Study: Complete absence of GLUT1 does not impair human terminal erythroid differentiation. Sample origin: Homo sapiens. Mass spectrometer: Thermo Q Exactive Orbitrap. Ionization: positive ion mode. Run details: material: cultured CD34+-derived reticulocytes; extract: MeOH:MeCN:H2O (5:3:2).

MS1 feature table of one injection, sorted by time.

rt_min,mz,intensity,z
3.77,401.7608,1.9e5,-
3.77,271.9160,1.8e5,-
3.77,206.0205,1.4e5,-
3.77,99.9696,1.2e5,-
3.77,139.0177,1.1e5,-
3.77,337.1665,1.1e5,-
3.77,114.9803,1.0e5,-
3.77,168.9865,9.7e4,-
3.77,142.9804,9.3e4,-
3.77,398.7614,8.9e4,-
3.77,171.9836,8.6e4,-
3.77,326.8790,8.6e4,-
3.77,408.2487,7.7e4,-
3.77,408.7457,7.7e4,-
3.78,140.9753,2.6e5,-
3.78,100.0116,2.5e5,-
3.78,478.3283,2.4e5,1
3.78,82.0229,2.3e5,-
3.78,386.7479,1.9e5,2
3.78,190.9780,1.5e5,-
3.78,131.0215,1.2e5,-
3.78,138.9570,1.2e5,-
3.78,128.9575,1.1e5,-
3.78,385.7476,1.1e5,-
3.78,184.0017,1.1e5,-
3.78,329.2696,1.1e5,-
3.78,187.9807,1.0e5,-
3.78,97.9541,1.0e5,-
3.78,180.0064,1.0e5,-
3.78,114.5185,1.0e5,-
3.78,92.0038,9.8e4,-
3.78,313.9050,7.3e4,-
3.78,274.9022,6.9e4,-
3.78,298.1435,2.1e5,-
3.78,841.3898,1.6e5,-
3.78,137.9227,1.6e5,-
3.78,317.6595,1.5e5,-
3.78,144.9567,1.3e5,-
3.78,191.0142,1.1e5,-
3.78,779.4264,9.1e4,-
3.78,83.0381,8.8e4,-
3.78,130.9604,8.6e4,-
3.78,221.9936,8.0e4,-
3.78,524.3701,7.2e4,-
3.78,93.0057,6.3e4,-
3.79,217.9790,2.5e5,-
3.79,267.6466,1.4e5,-
3.79,108.5232,1.3e5,-
3.79,757.2021,1.2e5,-
3.79,97.9918,7.8e4,-
3.79,131.0234,6.7e4,-
3.79,150.9880,2.4e5,-
3.79,135.9273,2.0e5,-
3.79,721.3349,1.7e5,-
3.79,151.9797,1.6e5,-
3.79,101.0105,1.3e5,-
3.79,147.9933,1.2e5,-
3.79,83.5177,9.1e4,-
3.79,144.9884,7.2e4,-
3.79,159.9861,6.9e4,-
3.80,141.9514,2.6e5,-
3.80,74.0330,2.3e5,-
3.80,84.9603,2.3e5,-
3.80,135.9254,2.2e5,-
3.80,275.6327,1.7e5,-
3.80,380.2554,1.4e5,-
3.80,102.5089,1.2e5,-
3.80,114.9566,1.1e5,-
3.80,74.0342,1.0e5,-
3.80,110.9410,9.8e4,-
3.80,83.5365,9.6e4,-
3.80,164.9908,8.9e4,-
3.80,127.9754,8.7e4,-
3.80,181.9775,8.6e4,-
3.80,186.9878,7.7e4,-
3.80,271.8939,7.2e4,-
3.80,165.1133,7.0e4,-
3.81,160.9834,2.0e5,-
3.81,178.0060,1.6e5,-
3.81,84.0644,1.1e5,-
3.81,151.9863,6.5e4,-
3.81,116.9622,2.5e5,-
3.81,157.9884,2.3e5,-
3.81,406.7474,2.2e5,2
3.81,84.9951,1.7e5,-
3.81,418.7471,1.6e5,2
3.81,322.8843,1.5e5,-
3.81,203.0215,1.3e5,-
3.81,175.9539,1.2e5,-
3.81,171.9592,1.1e5,-
3.81,74.9383,8.8e4,-
3.81,312.8539,8.2e4,-
3.81,92.0374,7.1e4,-
3.81,101.0965,6.7e4,-
3.82,119.9572,2.1e5,-
3.82,101.0120,1.5e5,-
3.82,281.8557,9.1e4,-
3.82,190.9666,2.5e5,-
3.82,69.4958,1.6e5,-
3.82,81.0454,1.3e5,-
3.82,289.6405,1.2e5,-
3.82,175.9600,8.9e4,-
3.82,192.9638,8.6e4,-
3.83,160.9490,1.9e5,-
3.83,69.4958,1.8e5,-
3.83,256.9154,1.2e5,-
3.84,779.6995,1.6e5,-
3.84,173.9560,1.1e5,-
3.85,245.8792,1.2e5,-
3.85,203.9709,2.6e5,-
3.85,249.9128,1.4e5,-
3.85,234.0968,5.8e4,-
3.85,275.1060,5.0e4,-
3.86,117.0281,2.3e5,-
3.86,153.9823,1.6e5,-
3.86,200.8572,8.5e4,-
3.86,272.8808,7.3e4,-
3.86,69.0455,6.2e4,-
3.86,225.9112,6.0e4,-
3.87,69.4942,1.6e5,-
3.87,274.8571,1.4e5,-
3.88,779.7901,2.3e5,-
3.88,714.7247,1.5e5,-
3.88,714.5579,1.4e5,3
3.88,779.6069,1.3e5,-
3.88,139.4692,6.1e4,-
3.88,213.8886,1.6e5,-
3.88,144.0654,6.6e4,-
3.88,354.8398,6.2e4,-
3.89,130.5333,2.4e5,-
3.89,74.0972,5.3e4,-
3.89,102.0134,4.4e4,-
3.89,116.9676,8.6e4,-
3.89,387.8134,8.6e4,-
3.89,145.9296,5.5e4,-
3.90,254.9149,2.5e5,-
3.90,308.8572,1.9e5,-
3.90,301.8864,1.8e5,-
3.90,173.9563,1.8e5,-
3.90,285.3991,1.6e5,-
3.90,78.4994,1.4e5,-
3.90,166.9829,1.1e5,-
3.90,121.9568,1.0e5,-
3.90,227.9824,9.6e4,-
3.90,354.9313,7.4e4,-
3.90,171.0342,7.3e4,-
3.90,245.8546,6.7e4,-
3.90,83.4984,5.2e4,-
3.90,330.9150,2.3e5,-
3.90,143.0394,2.3e5,-
3.90,714.6411,2.3e5,-
3.90,215.9794,2.0e5,-
3.90,270.8860,1.9e5,-
3.90,179.9852,1.9e5,-
3.90,299.9122,1.8e5,-
3.90,135.9921,1.7e5,-
3.90,139.9963,1.7e5,-
3.90,153.9589,1.7e5,-
3.90,310.8550,1.5e5,-
3.90,180.0215,1.5e5,-
3.90,420.7871,1.5e5,-
3.90,126.9555,1.2e5,-
3.90,264.8859,1.1e5,-
3.90,337.8509,1.0e5,-
3.90,145.9731,9.8e4,-
3.90,314.8492,8.3e4,-
3.90,168.9758,7.4e4,-
3.90,228.0072,7.0e4,-
3.90,273.8911,6.7e4,-
3.91,294.8623,1.1e5,-
3.91,100.0761,5.7e4,-
3.91,230.8898,1.1e5,-
3.91,267.8309,8.0e4,-
3.91,83.5177,6.1e4,-
3.92,92.0064,2.0e5,-
3.92,78.5007,1.6e5,-
3.92,160.9643,1.1e5,-
3.92,132.9330,1.0e5,-
3.92,78.5001,2.5e5,-
3.92,779.5166,1.3e5,-
3.92,372.7344,5.7e4,-
3.92,433.8182,5.3e4,-
3.93,316.8909,1.7e5,-
3.93,291.8841,1.5e5,-
3.93,236.8333,1.4e5,-
3.93,132.9302,1.4e5,-
3.93,89.0030,1.3e5,-
3.93,300.8967,1.0e5,-
3.93,120.9689,9.6e4,-
3.93,366.7973,9.0e4,-
3.93,306.8937,8.2e4,-
3.94,247.9429,1.7e5,-
3.94,68.4905,1.7e5,-
3.94,243.3950,1.3e5,-
3.94,160.9724,1.1e5,-
3.94,105.5202,1.1e5,-
3.94,140.9664,9.6e4,-
3.94,90.9039,9.4e4,-
3.94,217.8598,6.6e4,-
3.94,101.0115,6.6e4,-
3.94,283.8980,5.9e4,-
3.94,199.0752,5.8e4,-
3.94,83.0862,5.1e4,-
3.94,131.9617,1.9e5,-
3.94,133.9745,1.2e5,-
3.94,150.9912,1.1e5,-
3.94,290.8866,9.5e4,-
3.94,184.4276,9.3e4,-
3.94,363.7892,8.8e4,-
3.94,80.0502,8.3e4,-
3.94,271.8939,8.3e4,-
3.94,116.9677,7.4e4,-
3.94,392.7916,7.1e4,-
3.95,258.8859,2.2e5,-
3.95,714.6405,1.5e5,-
3.95,316.7965,1.4e5,-
3.95,262.8772,1.2e5,-
3.95,81.9382,1.2e5,-
3.95,127.9755,8.3e4,-
3.95,140.9810,8.0e4,-
3.95,87.5050,7.0e4,-
3.95,136.9663,6.8e4,-
3.95,467.7457,4.9e4,-
3.95,162.4717,1.8e5,-
3.95,153.9980,1.6e5,-
3.95,89.0034,1.6e5,-
3.95,156.9940,1.6e5,-
3.95,714.8093,1.5e5,-
3.95,304.8911,1.1e5,-
3.95,505.7480,1.1e5,-
3.95,327.9182,1.0e5,-
3.95,714.7248,1.0e5,-
3.95,244.9071,9.8e4,-
3.95,250.3846,9.7e4,-
3.95,261.8941,8.6e4,-
3.95,172.8624,8.5e4,-
3.95,395.7950,7.1e4,-
3.95,199.0293,6.4e4,-
3.95,332.9104,6.3e4,-
3.95,160.9693,6.1e4,-
3.96,464.7218,2.0e5,-
3.96,364.7972,9.9e4,-
3.96,356.7656,9.6e4,-
3.96,193.4328,9.4e4,-
3.96,201.9907,8.6e4,-
3.96,226.8965,6.9e4,-
3.96,297.8675,6.5e4,-
3.96,250.8580,6.0e4,-
3.96,138.9719,4.8e4,-
3.96,295.8703,2.2e5,-
3.96,300.9203,2.2e5,-
3.96,68.4959,2.0e5,-
3.96,275.8644,1.9e5,-
3.96,152.9624,1.2e5,-
3.96,152.4890,1.1e5,-
3.96,278.8613,1.1e5,-
3.96,132.9747,8.5e4,-
3.96,201.8647,7.4e4,-
3.96,102.5359,6.9e4,-
3.96,263.8889,6.4e4,-
3.97,70.9426,1.6e5,-
3.97,108.5249,5.9e4,-
3.97,153.0108,5.8e4,-
3.97,88.0103,5.7e4,-
3.97,129.9540,5.5e4,-
3.97,105.9541,1.9e5,-
3.97,331.9144,1.3e5,-
3.97,133.9599,8.1e4,-
3.97,196.9932,6.0e4,-
3.98,115.9679,2.5e5,-
3.98,129.9790,2.3e5,-
3.98,204.9408,2.2e5,-
3.98,114.0169,1.9e5,-
3.98,110.9535,1.8e5,-
3.98,142.9556,1.2e5,-
3.98,74.5313,1.1e5,-
3.98,336.8021,9.8e4,-
3.98,124.9675,9.5e4,-
3.98,110.9643,8.7e4,-
3.98,245.8547,8.3e4,-
3.98,89.5302,6.6e4,-
3.98,73.9384,6.5e4,-
3.98,151.9863,5.8e4,-
3.99,86.0070,1.6e5,-
3.99,101.0120,9.7e4,-
3.99,123.9644,1.8e5,-
3.99,81.9996,9.4e4,-
3.99,152.9724,7.3e4,-
3.99,93.0051,5.6e4,-
4.00,127.9611,2.1e5,-
4.00,129.9585,1.5e5,-
4.00,357.8228,8.6e4,-
4.00,108.5235,8.3e4,-
4.00,115.5222,7.2e4,-
4.00,261.8943,7.1e4,-
4.00,67.9357,6.4e4,-
4.00,102.1282,4.7e4,-
4.00,227.9823,4.1e4,-
4.01,148.4743,2.3e5,-
4.01,272.9017,1.9e5,-
4.01,151.9373,1.8e5,-
4.01,118.9675,1.6e5,-
4.01,197.0006,1.5e5,-
4.01,218.8673,1.2e5,-
4.01,313.9282,1.1e5,-
4.01,165.9941,1.0e5,-
4.01,167.9442,9.9e4,-
4.01,225.8890,8.8e4,-
4.01,245.8652,8.3e4,-
4.01,257.8982,8.1e4,-
4.01,127.4572,7.8e4,-
4.01,224.9880,7.7e4,-
4.01,213.9459,6.9e4,-
4.01,215.4596,6.9e4,-
4.01,536.1646,6.3e4,-
4.01,295.1098,6.2e4,-
4.01,255.9386,6.0e4,-
4.01,118.9600,5.6e4,-
4.01,254.8915,5.4e4,-
4.01,170.9729,5.4e4,-
4.01,175.9566,5.1e4,-
4.01,138.4799,2.6e5,-
4.01,166.9906,2.3e5,-
4.01,234.9562,2.0e5,-
4.01,157.9737,1.9e5,-
4.01,161.9694,1.7e5,-
4.01,193.9889,1.6e5,-
4.01,183.9818,1.4e5,-
4.01,190.9433,1.2e5,-
4.01,109.9697,1.1e5,-
4.01,96.0114,9.2e4,-
4.01,171.9592,8.0e4,-
4.01,118.9428,6.6e4,-
4.01,466.7226,5.9e4,-
4.01,243.8992,5.8e4,-
4.01,582.6569,5.7e4,-
4.01,158.9722,5.6e4,-
4.01,166.9864,5.5e4,-
4.01,153.0108,5.5e4,-
4.01,276.8629,5.3e4,-
4.01,380.2555,5.1e4,-
4.01,332.9105,4.8e4,-
4.01,102.9548,4.8e4,-
4.01,138.9719,4.3e4,-
4.01,118.0280,3.7e4,-
4.02,92.0068,2.5e5,-
4.02,77.5011,1.6e5,-
4.02,857.5675,7.3e4,-
4.02,74.9383,6.6e4,-
4.02,84.9382,7.8e4,-
4.02,83.9305,7.0e4,-
4.02,236.8776,6.2e4,-
4.02,117.9800,3.9e4,-
4.03,98.0165,1.3e5,-
4.03,85.9461,9.0e4,-
4.03,183.0098,8.3e4,-
4.03,135.9699,9.0e4,-
4.03,179.9906,6.3e4,-
4.03,152.9774,4.9e4,-
4.03,123.9485,4.5e4,-
4.03,137.9983,3.4e4,-
4.04,133.9746,1.6e5,-
4.04,124.9777,1.1e5,-
4.04,173.9563,9.7e4,-
4.04,217.8599,4.9e4,-
4.04,239.9050,3.0e4,-
4.04,135.9274,4.9e4,-
4.05,89.0036,7.3e4,-
4.05,184.8628,3.8e4,-
4.05,117.9669,8.1e4,-
4.05,101.0121,7.9e4,-
4.05,148.9532,4.8e4,-
4.05,420.7870,4.5e4,-
4.05,226.0520,3.6e4,-
4.06,87.5063,1.1e5,-
4.06,130.9330,6.5e4,-
4.06,194.9464,6.1e4,-
4.06,263.8648,4.9e4,-
4.06,66.9517,3.7e4,-
4.07,90.9483,9.3e4,-
4.07,86.5062,6.3e4,-
4.07,68.9436,3.8e4,-
4.07,83.5366,3.5e4,-
4.07,108.5249,2.6e4,-
4.07,152.4773,2.2e5,-
4.07,147.9704,1.9e5,-
4.07,217.9491,6.9e4,-
4.08,227.9825,5.8e4,-
4.08,168.9985,5.0e4,-
4.08,166.4749,4.2e4,-
4.08,206.9381,3.5e4,-
4.08,161.9730,2.4e4,-
4.08,115.9679,1.1e5,-
4.08,131.0228,3.1e4,-
4.08,180.9672,3.1e4,-
4.08,144.9623,2.7e4,-
4.09,100.0397,8.9e4,-
4.09,100.0636,8.6e4,-
4.09,113.0713,7.9e4,-
4.09,238.4623,2.8e4,-
